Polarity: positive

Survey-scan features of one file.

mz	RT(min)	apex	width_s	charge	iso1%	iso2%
145.045	0.93	1.4e2	4	-	-	-
361.125	0.93	9.3e1	2	-	-	-
332.123	0.93	9.3e1	2	-	-	-
163.056	0.93	8.7e1	3	-	-	-
1032.264	0.93	8.5e1	3	-	-	-
276.111	0.94	4.0e2	3	-	-	-
1065.273	0.94	2.2e2	4	-	-	-
707.194	0.94	2.1e2	4	-	-	-
1407.376	0.94	1.4e2	3	1	69	-
643.145	0.94	1.0e2	4	-	-	-
484.103	0.94	1.0e2	3	-	-	-
1750.488	0.94	9.1e1	3	-	-	-
381.053	0.95	3.6e3	10	-	-	-
382.065	0.95	1.2e3	5	-	-	-
365.091	0.95	9.7e2	5	1	17	-
383.065	0.95	9.4e2	5	1	18	-
723.173	0.95	5.9e2	4	1	27	-
460.187	0.95	3.7e2	3	-	-	-
797.116	0.96	8.8e1	3	-	-	-
1201.207	0.96	8.7e1	2	-	-	-
118.082	0.96	2.3e2	5	-	-	-
516.988	0.97	1.9e2	8	-	-	-
859.093	0.97	1.4e2	7	-	-	-
277.023	0.98	2.7e2	7	-	-	-
623.042	0.98	1.1e2	4	-	-	-
242.982	0.99	4.5e2	3	-	-	-
247.033	1.10	9.5e1	6	-	-	-
277.022	1.15	8.7e1	6	-	-	-
276.117	1.23	9.1e1	6	-	-	-
348.057	1.32	1.1e3	4	1	19	-
118.082	1.32	2.4e2	4	1	6	-
277.023	1.33	1.5e2	4	-	-	-
364.055	1.33	1.5e2	2	-	-	-
161.087	1.33	1.2e2	2	-	-	-
146.087	1.33	8.4e1	2	-	-	-
185.003	1.35	1.0e2	5	-	-	-
133.028	1.42	9.0e1	6	-	-	-
150.053	1.44	1.5e2	7	-	-	-
242.982	1.48	1.7e2	7	-	-	-
242.984	1.50	2.1e2	6	-	-	-
